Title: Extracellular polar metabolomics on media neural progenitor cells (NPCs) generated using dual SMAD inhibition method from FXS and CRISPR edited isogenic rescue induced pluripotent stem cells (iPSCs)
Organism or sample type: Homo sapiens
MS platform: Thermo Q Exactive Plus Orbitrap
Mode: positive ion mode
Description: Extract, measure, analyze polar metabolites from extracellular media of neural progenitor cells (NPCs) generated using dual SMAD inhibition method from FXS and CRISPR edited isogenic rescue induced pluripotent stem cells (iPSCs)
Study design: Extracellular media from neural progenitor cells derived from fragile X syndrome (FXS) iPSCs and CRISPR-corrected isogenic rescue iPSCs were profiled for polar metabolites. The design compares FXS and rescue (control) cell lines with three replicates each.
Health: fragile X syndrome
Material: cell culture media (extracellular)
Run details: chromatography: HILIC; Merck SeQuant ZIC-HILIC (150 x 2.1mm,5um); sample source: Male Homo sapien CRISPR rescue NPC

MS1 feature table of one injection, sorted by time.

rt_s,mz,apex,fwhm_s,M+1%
474,322.098,1.4e5,7,-
474,160.097,1.3e5,20,-
474,262.077,1.3e5,14,-
474,327.067,1.2e5,13,-
474,186.076,1.2e5,33,-
475,199.056,3.1e5,18,-
475,138.066,2.0e5,20,-
475,146.129,1.6e5,26,-
475,367.164,1.4e5,18,-
475,394.175,1.4e5,11,-
475,385.092,1.2e5,17,-
475,300.155,1.2e5,16,-
477,82.053,4.6e5,16,-
477,318.129,3.8e5,16,-
477,127.039,2.2e5,26,-
477,168.113,2.0e5,91,-
477,159.149,1.8e5,37,-
477,232.040,1.5e5,14,-
477,196.108,1.5e5,20,-
477,134.117,1.4e5,33,-
477,195.122,1.4e5,13,-
477,246.097,1.4e5,13,-
477,208.108,1.3e5,18,-
477,502.161,1.3e5,13,-
477,184.144,1.3e5,20,-
477,367.065,1.1e5,10,-
478,133.074,5.3e5,10,-
478,154.097,5.3e5,20,-
478,112.059,4.7e5,14,-
478,274.139,4.0e5,21,-
478,158.128,4.0e5,28,-
478,148.087,3.7e5,14,-
478,178.097,3.5e5,16,-
478,296.065,3.5e5,14,-
478,110.076,2.6e5,9,-
478,251.054,2.4e5,35,-
478,256.129,2.3e5,18,-
478,189.113,2.1e5,18,-
478,218.092,2.0e5,16,-
478,154.059,1.9e5,9,-
478,156.139,1.8e5,20,-
478,264.097,1.8e5,20,-
478,300.119,1.6e5,16,-
478,302.170,1.6e5,21,-
478,128.090,1.5e5,26,-
478,216.066,1.2e5,18,-
478,174.102,1.1e5,21,-
478,142.105,1.1e5,27,-
478,206.128,8.8e4,18,-
478,155.045,8.6e4,9,-
479,136.048,3.1e5,11,-
479,140.002,3.0e5,17,-
479,296.021,2.3e5,9,-
479,209.033,1.6e5,11,-
479,213.072,1.4e5,7,-
479,163.079,1.4e5,27,-
479,241.013,1.4e5,10,-
479,270.109,1.3e5,46,-
479,200.058,1.3e5,20,-
479,383.115,1.3e5,9,-
479,122.071,1.2e5,26,-
479,99.056,1.2e5,14,-
479,253.023,9.3e4,7,-
479,112.051,9.2e4,9,-
481,70.066,4.9e5,109,-
481,220.557,4.8e5,10,-
481,290.075,4.2e5,7,-
481,151.039,3.6e5,9,-
481,124.024,3.5e5,20,-
481,143.019,3.5e5,11,-
481,181.028,3.2e5,16,-
481,184.045,3.0e5,14,-
481,435.057,2.7e5,9,-
481,280.043,2.7e5,23,-
481,239.016,2.3e5,14,-
481,419.079,2.0e5,7,-
481,193.154,1.9e5,28,-
481,282.086,1.6e5,7,-
481,247.106,1.4e5,27,-
481,469.079,1.4e5,11,-
481,131.081,1.3e5,23,-
481,263.061,1.3e5,6,-
481,192.076,1.3e5,10,-
481,239.032,1.3e5,6,-
481,282.040,1.2e5,7,-
481,189.159,1.2e5,16,-
481,204.113,1.1e5,20,-
481,386.146,1.0e5,11,-
481,236.091,9.9e4,13,-
481,228.098,8.1e4,10,-
482,280.091,4.3e5,13,-
482,170.032,2.8e5,14,-
482,390.105,2.7e5,11,-
482,142.097,2.4e5,127,-
482,112.112,1.7e5,26,-
482,244.079,1.7e5,20,-
482,172.045,1.4e5,6,-
484,252.048,2.4e5,26,-
484,73.085,1.7e5,58,-
484,229.067,1.5e5,6,-
484,164.070,8.2e4,28,-
485,349.108,4.5e5,8,-
485,198.097,3.8e5,18,-
485,225.144,2.6e5,43,-
485,365.086,2.0e5,7,-
485,250.176,1.5e5,63,-
486,445.164,2.2e5,11,-
486,108.045,1.7e5,24,-
486,175.119,1.6e5,46,-
486,254.102,1.6e5,23,-
486,160.181,1.2e5,11,-
486,334.088,1.1e5,7,-
486,227.129,9.4e4,14,-
488,358.218,2.7e5,57,-
488,483.153,2.4e5,17,-
488,145.049,2.0e5,44,-
488,97.029,1.7e5,50,-
489,84.041,4.1e5,11,-
489,147.056,4.1e5,13,-
489,477.161,3.6e5,16,-
489,317.103,3.0e5,18,-
489,225.087,2.9e5,33,-
489,485.153,1.8e5,17,-
489,119.118,1.6e5,186,-
489,138.055,1.5e5,31,-
491,149.071,4.1e5,31,-
491,331.111,3.5e5,13,-
491,203.102,1.9e5,17,-
491,132.115,1.8e5,13,-
491,85.052,1.8e5,14,-
491,248.233,1.5e5,30,-
491,168.065,1.4e5,210,-
491,265.139,1.1e5,8,-
491,94.047,1.0e5,33,-
492,147.091,5.3e5,18,-
492,461.183,3.8e5,16,-
492,185.092,2.9e5,47,-
492,112.076,2.5e5,20,-
492,505.147,2.1e5,21,-
492,129.055,2.0e5,16,-
492,105.045,1.3e5,61,-
494,112.039,5.3e5,14,-
494,102.075,5.0e5,14,-
494,229.118,4.5e5,26,-
494,180.113,4.1e5,17,-
494,85.042,4.1e5,13,-
494,82.066,2.6e5,16,-
494,83.050,2.4e5,27,-
494,124.041,2.2e5,13,-
494,136.064,1.8e5,11,-
494,88.095,1.8e5,28,-
495,79.042,5.2e5,17,-
495,210.072,4.8e5,26,-
495,140.070,4.4e5,21,-
495,107.061,4.0e5,18,-
495,315.127,3.9e5,14,-
495,91.029,2.7e5,21,-
495,199.107,2.5e5,18,-
495,156.113,2.5e5,67,-
495,123.092,2.4e5,58,-
495,253.165,2.4e5,13,-
495,215.102,2.0e5,41,-
495,195.133,2.0e5,14,-
495,385.174,1.8e5,14,-
495,228.134,1.5e5,50,-
495,214.099,1.4e5,24,-
495,338.097,1.1e5,18,-
496,146.092,5.3e5,14,-
496,130.002,5.3e5,13,-
496,236.139,4.6e5,14,-
496,156.065,3.6e5,17,-
496,291.118,3.6e5,17,-
496,240.134,3.2e5,11,-
496,295.176,3.1e5,16,-
496,226.049,2.8e5,14,-
496,95.013,2.7e5,17,-
496,313.187,2.6e5,6,-
496,293.145,2.3e5,11,-
496,222.181,2.2e5,53,-
496,252.134,1.9e5,20,-
496,220.144,1.8e5,17,-
496,277.166,1.8e5,18,-
496,183.080,1.5e5,43,-
496,119.084,9.3e4,14,-
498,130.035,5.3e5,16,-
498,130.069,4.8e5,13,-
498,84.052,2.3e5,16,-
498,84.037,2.2e5,16,-
498,129.139,2.2e5,136,-
498,81.034,1.8e5,8,-
498,227.102,1.6e5,21,-
499,130.066,4.9e5,16,-
499,111.044,3.4e5,27,-
499,196.144,2.8e5,23,-
499,358.164,2.6e5,14,-
499,154.086,2.1e5,31,-
499,323.171,1.8e5,16,-
499,148.086,1.8e5,11,-
499,87.064,1.7e5,21,-
499,203.223,1.3e5,59,-
501,116.034,2.8e5,13,-
501,360.149,1.9e5,14,-
501,118.134,1.8e5,41,-
501,651.203,1.7e5,17,-
501,533.156,1.4e5,11,-
501,279.093,1.3e5,63,-
501,339.166,1.3e5,11,-
501,213.087,1.3e5,21,-
501,161.128,1.2e5,69,-
501,182.092,1.2e5,43,-
502,109.076,4.7e5,96,-
502,273.108,3.2e5,28,-
502,257.113,2.3e5,23,-
502,223.165,1.8e5,104,-
502,252.048,1.6e5,27,-
502,353.074,1.6e5,21,-
502,94.065,1.5e5,36,-
502,160.181,1.5e5,85,-
502,160.097,1.5e5,34,-
502,664.114,1.5e5,13,-
502,445.164,1.3e5,16,-
502,200.092,1.1e5,59,-
502,128.090,8.4e4,20,-
503,225.053,3.8e5,24,-
503,264.191,3.2e5,109,-
503,294.202,3.0e5,91,-
503,268.186,2.4e5,44,-
503,301.099,1.9e5,14,-
503,204.087,1.2e5,39,-
505,239.102,4.6e5,14,-
505,181.097,3.3e5,77,-
505,148.133,3.0e5,17,-
505,167.081,2.8e5,50,-
505,197.092,2.1e5,30,-
505,222.076,1.9e5,19,-
505,238.071,1.8e5,39,-
505,212.118,1.5e5,23,-
505,219.113,1.3e5,29,-
505,322.139,1.2e5,7,-
505,252.191,1.2e5,57,-
505,112.095,1.0e5,14,-
505,231.181,9.7e4,98,-
505,178.097,9.2e4,10,-
505,119.083,9.1e4,145,-
505,348.070,8.9e4,19,-
505,145.076,7.8e4,14,-
506,178.133,3.3e5,66,-
506,155.042,2.8e5,20,-
506,175.086,2.0e5,42,-
506,237.123,1.8e5,13,-
506,183.076,1.8e5,27,-
506,206.129,1.7e5,28,-
506,208.108,1.6e5,40,-
506,219.076,1.5e5,23,-
506,241.118,1.4e5,23,-
506,204.113,1.3e5,13,-
506,142.106,1.0e5,63,-
506,208.133,7.4e4,9,-
508,210.123,3.0e5,46,-
508,71.074,2.0e5,10,-
508,248.233,1.5e5,32,-
508,323.081,1.3e5,13,-
508,214.155,1.1e5,46,-
508,221.128,9.6e4,26,-
508,120.044,9.2e4,7,-
508,223.107,8.6e4,19,-
508,161.071,7.6e4,10,-
508,205.097,7.3e4,9,-
509,204.123,1.7e5,20,-
509,316.190,1.6e5,34,-
509,118.090,1.2e5,53,-
509,254.102,1.0e5,17,-
509,108.045,9.3e4,82,-
509,167.093,8.9e4,14,-
511,191.186,2.8e5,99,-
511,124.041,2.7e5,18,-
511,247.106,1.4e5,66,-
511,206.025,1.1e5,20,-
511,134.117,7.5e4,80,-
512,237.087,4.7e5,34,-
512,195.076,2.9e5,31,-
512,186.124,2.7e5,69,-
512,154.097,1.7e5,53,-
512,163.086,1.6e5,55,-
512,222.123,1.4e5,55,-
512,179.081,1.2e5,42,-
512,87.044,1.1e5,14,-
512,165.113,1.0e5,59,-
512,339.373,8.6e4,49,-
512,185.128,8.3e4,60,-
512,178.086,7.7e4,9,-
513,177.025,2.0e5,17,-
513,103.123,8.5e4,43,-
513,281.160,7.7e4,19,-
515,180.032,9.9e4,7,-
515,260.072,9.9e4,7,-
515,203.114,9.0e4,10,-
515,188.139,8.8e4,82,-
515,72.045,7.4e4,10,-
516,180.062,2.7e5,22,-
516,132.149,2.1e5,120,-
516,193.154,1.5e5,80,-
516,274.088,1.2e5,13,-
516,244.077,7.0e4,13,-
518,245.074,3.5e5,11,-
518,203.051,1.1e5,10,-
518,213.171,8.0e4,42,-
519,88.040,4.0e5,17,-
519,76.040,3.6e5,16,-
519,233.062,2.8e5,11,-
519,112.112,1.5e5,43,-
519,198.123,1.2e5,63,-
519,156.149,1.2e5,70,-
519,290.066,1.1e5,13,-
519,169.046,1.0e5,20,-
519,296.070,9.8e4,16,-
519,198.076,9.4e4,24,-
519,329.148,9.0e4,7,-
519,271.021,8.9e4,10,-
519,190.155,8.6e4,45,-
519,185.165,7.4e4,70,-
521,179.154,4.5e5,40,-
521,255.043,1.8e5,11,-
521,204.179,1.2e5,56,-
521,158.117,1.1e5,36,-
521,214.067,9.4e4,10,-
521,119.059,7.1e4,9,-
521,163.112,6.1e4,20,-
522,179.118,3.6e5,76,-
522,150.014,3.0e5,20,-
522,197.128,2.7e5,55,-
522,166.134,1.7e5,57,-
522,146.129,1.4e5,99,-
522,135.092,1.3e5,77,-
522,212.004,1.2e5,14,-
522,239.160,1.2e5,37,-
522,196.116,1.1e5,59,-
522,217.097,1.0e5,32,-
522,101.035,9.4e4,13,-
522,328.207,8.0e4,11,-
522,208.133,6.8e4,47,-
522,198.160,6.1e4,14,-
522,203.154,6.0e4,14,-
522,184.060,5.8e4,13,-
522,196.039,5.8e4,11,-
522,253.147,5.8e4,19,-
524,142.050,9.4e4,56,-
524,148.108,6.8e4,17,-
525,148.060,3.5e5,16,-
525,91.055,1.7e5,89,-
525,380.200,8.1e4,9,-
525,161.071,7.6e4,39,-
525,299.036,6.5e4,14,-
526,176.103,1.6e5,12,-
526,100.051,9.3e4,22,-
526,198.085,8.2e4,7,-
526,178.097,7.3e4,47,-
528,222.112,1.2e5,40,-
528,168.149,1.1e5,52,-
528,150.055,8.0e4,73,-
528,168.012,7.9e4,13,-
528,192.138,6.1e4,16,-
529,141.121,2.1e5,63,-
529,159.076,1.9e5,20,-
529,249.054,1.7e5,14,-
529,150.077,1.6e5,75,-
529,191.081,1.6e5,66,-
529,180.138,1.5e5,27,-
529,174.102,1.2e5,46,-
529,136.087,1.2e5,66,-
529,159.092,1.1e5,52,-
529,188.092,8.0e4,43,-
529,134.071,7.6e4,26,-
529,142.123,6.2e4,12,-
529,112.040,6.1e4,22,-
529,128.090,6.0e4,12,-
531,152.071,4.2e5,20,-
531,193.133,1.0e5,58,-
531,147.149,9.2e4,56,-
531,210.112,7.1e4,52,-
531,130.106,6.3e4,22,-
531,72.045,6.1e4,49,-
531,226.082,5.8e4,6,-
532,124.041,3.3e5,16,-
532,332.331,8.9e4,33,-
532,268.089,5.8e4,49,-
534,121.076,1.6e5,52,-
534,209.092,1.3e5,53,-
534,138.066,9.6e4,49,-
534,71.061,7.2e4,63,-
534,163.123,6.0e4,13,-
534,127.050,5.9e4,23,-
535,249.101,5.7e4,12,-
535,137.984,5.5e4,30,-
536,105.106,6.9e4,14,-
536,209.038,6.5e4,14,-
536,381.079,6.3e4,23,-
538,190.097,1.3e5,57,-
538,138.055,1.1e5,75,-
538,131.162,8.5e4,88,-
